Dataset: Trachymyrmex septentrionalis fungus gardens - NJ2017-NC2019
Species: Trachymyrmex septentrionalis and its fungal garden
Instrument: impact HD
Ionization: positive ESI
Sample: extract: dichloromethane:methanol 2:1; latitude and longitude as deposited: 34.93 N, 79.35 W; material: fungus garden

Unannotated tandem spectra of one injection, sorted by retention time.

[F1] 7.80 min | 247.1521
large (over 30%) | 124.0615
medium (10 to 30%) | 148.0639	165.0931
small (up to 10%) | 83.0288	107.0342	121.0750	125.0642

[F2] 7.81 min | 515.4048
large (over 30%) | 483.3783	515.4041
medium (10 to 30%) | 256.2498	283.2500	484.3827
small (up to 10%) | 95.0558	109.0766	228.2164	257.2560	284.2549	444.3766	471.4148	485.3821	512.4491	512.5052	513.4222	513.4988

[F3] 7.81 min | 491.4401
large (over 30%) | 489.4247	491.4391
small (up to 10%) | 489.3109	489.3539

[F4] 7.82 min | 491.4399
large (over 30%) | 489.4219	491.4392
small (up to 10%) | 107.0595	123.0917	237.1000	448.3575	488.3671	489.3033

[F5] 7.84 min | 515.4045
large (over 30%) | 483.3780	515.4042
medium (10 to 30%) | 256.2498	283.2508	471.4153	484.3801
small (up to 10%) | 123.0180	181.0663	197.0619	257.2513	274.2622	284.2482	284.2806	311.2849	472.4188	485.3811	495.5016	512.4359	512.5021	513.3446	513.4244	513.5031

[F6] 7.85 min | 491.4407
large (over 30%) | 489.4222	491.4405
small (up to 10%) | 449.3782	488.3596	488.4189	489.3315

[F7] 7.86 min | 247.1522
large (over 30%) | 124.0617
medium (10 to 30%) | 148.0643	165.0924
small (up to 10%) | 107.0338	125.0649	189.0935

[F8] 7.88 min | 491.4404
large (over 30%) | 489.4250	491.4420
small (up to 10%) | 97.0716	121.0749	317.1572	453.3807	489.3308

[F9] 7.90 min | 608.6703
large (over 30%) | 608.6707
medium (10 to 30%) | 296.3198	352.3854
small (up to 10%) | 195.0822	251.1095	283.2530	297.3228	300.3164	310.2922	351.1747	353.3939	356.3806	365.1526	491.4347	547.2380	590.6595	591.6638	605.4617	606.4656	606.5157	606.5803	606.6596

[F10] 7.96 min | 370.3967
large (over 30%) | 368.3804	370.3955
medium (10 to 30%) | 352.3851
small (up to 10%) | 69.0378	85.0723	338.3717	353.3903

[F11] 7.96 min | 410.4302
large (over 30%) | 410.4294
medium (10 to 30%) | 340.3480
small (up to 10%) | 88.0466	93.0399	95.0560	97.0697	119.0596	156.1525	158.1308	159.0934	186.1676	195.0817	205.1767	212.2192	237.0930	240.2565	296.3245	300.3131	341.3538	342.3529	368.3825	369.3880

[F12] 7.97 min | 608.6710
large (over 30%) | 608.6702
medium (10 to 30%) | 296.3194	352.3854
small (up to 10%) | 181.0644	282.2970	297.3235	300.3180	317.1972	324.3483	329.1631	353.3902	356.3827	411.3547	590.6589	591.6614	605.4183	605.4578	605.5164	606.3627	606.4136	606.4991	606.6552

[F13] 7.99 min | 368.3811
large (over 30%) | 368.3810
small (up to 10%) | 71.0519	85.0714	228.2173	284.2825	352.3854	353.3937

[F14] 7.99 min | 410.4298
large (over 30%) | 410.4300
medium (10 to 30%) | 340.3481
small (up to 10%) | 88.0456	95.0555	97.0351	97.0723	109.0381	109.0724	121.0732	123.0168	147.0927	156.1561	158.1317	159.0967	172.1490	212.2221	237.0993	240.2552	242.2299	341.3540	368.3808	395.3635

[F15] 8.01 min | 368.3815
large (over 30%) | 368.3805
medium (10 to 30%) | 352.3848
small (up to 10%) | 60.0122	74.0280	85.0708	270.2685	284.2831	309.1568	353.3889

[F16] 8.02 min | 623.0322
large (over 30%) | 540.0045	623.0318
medium (10 to 30%) | 393.9633	455.9818	475.9903	477.9836	558.0140
small (up to 10%) | 269.9257	274.9196	289.9313	291.9254	331.9431	351.9529	353.9466	413.9709	415.9675	457.9798	478.9782	541.0046	620.7017

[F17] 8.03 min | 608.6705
large (over 30%) | 608.6710
medium (10 to 30%) | 296.3186	352.3859
small (up to 10%) | 133.0778	195.0795	237.0963	292.1457	297.3217	300.3148	331.1727	353.3890	356.3698	411.3555	547.2642	590.6619	591.6605	605.3875	605.4625	605.5269	606.4722	606.6619

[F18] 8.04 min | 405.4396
large (over 30%) | 69.0365	83.0549	85.0704	97.0727	111.0894
small (up to 10%) | 70.0390	71.0528	81.0389	109.0728	402.4033	403.1953

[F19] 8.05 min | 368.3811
large (over 30%) | 368.3813
small (up to 10%) | 102.0626	179.0789	228.2160	237.0916	284.2831	352.3852	353.3886

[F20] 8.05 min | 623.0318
large (over 30%) | 477.9853	540.0034	623.0320
medium (10 to 30%) | 393.9633	413.9713	415.9669	455.9829	475.9903	558.0135
small (up to 10%) | 125.9666	289.9319	309.9391	329.9497	331.9445	351.9518	353.9454	395.9584	457.9787	478.9877	541.0078	620.7073

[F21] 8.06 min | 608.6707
large (over 30%) | 608.6712
medium (10 to 30%) | 296.3213	352.3855
small (up to 10%) | 125.0704	207.0871	283.2549	297.3229	300.3162	338.3711	353.3899	356.3786	411.3592	590.6620	591.6615	592.6641	605.3352	605.4194	605.4717	605.5228	606.4489	606.5034	606.6521

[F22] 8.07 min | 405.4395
large (over 30%) | 83.0546	97.0728	111.0897
medium (10 to 30%) | 69.0369	71.0542	85.0706
small (up to 10%) | 70.0397	84.0592	98.0762	99.0873	125.1068	137.1089	139.1248	403.4035

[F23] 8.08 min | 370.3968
large (over 30%) | 368.3795	370.3963
medium (10 to 30%) | 352.3844
small (up to 10%) | 85.0707	91.0258	179.0501	353.3907	368.4154

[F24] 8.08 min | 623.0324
large (over 30%) | 477.9858	540.0041	623.0312
medium (10 to 30%) | 393.9655	413.9713	415.9673	455.9823	475.9896	541.0067	558.0150
small (up to 10%) | 269.9243	289.9318	290.9157	291.9256	331.9428	333.9374	353.9504	373.9589	620.7017

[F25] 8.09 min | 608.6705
large (over 30%) | 608.6685
medium (10 to 30%) | 296.3205	352.3830
small (up to 10%) | 193.0647	217.1823	237.0960	282.3052	295.1431	297.3246	300.3097	338.3704	353.3864	393.3459	590.6509	591.6660	592.6548	605.4116	605.5063	606.4792	606.5847	606.6429

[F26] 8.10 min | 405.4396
large (over 30%) | 83.0547	97.0719	111.0907
medium (10 to 30%) | 69.0358	71.0525	85.0724	98.0758
small (up to 10%) | 84.0585	112.0915	123.0901	125.1073	349.1582	403.4030

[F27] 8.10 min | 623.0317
large (over 30%) | 477.9861	540.0030	623.0320
medium (10 to 30%) | 331.9464	393.9646	413.9741	455.9821	475.9901	541.0087	558.0156
small (up to 10%) | 125.9657	269.9248	289.9328	329.9493	351.9508	373.9548	415.9658	457.9833	478.9855	620.7047

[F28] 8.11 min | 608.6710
large (over 30%) | 608.6703
medium (10 to 30%) | 296.3183	352.3860
small (up to 10%) | 177.0683	237.0928	277.1263	297.3267	300.3102	311.2853	353.3913	354.3293	356.3809	590.6600	591.6658	592.6724	605.2946	605.4686	605.5203	606.3737	606.4225	606.5096	606.6599

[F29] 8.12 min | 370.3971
large (over 30%) | 370.3966
medium (10 to 30%) | 352.3854
small (up to 10%) | 123.0155	195.0789	353.3885	354.3911	368.3803	368.4180

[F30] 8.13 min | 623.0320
large (over 30%) | 477.9865	540.0036	623.0311
medium (10 to 30%) | 331.9459	393.9644	413.9705	415.9691	455.9835	475.9896	558.0141
small (up to 10%) | 125.9672	274.9200	289.9315	290.9174	333.9389	351.9509	391.9684	457.9758	478.9852	541.0101	559.0246	620.7064
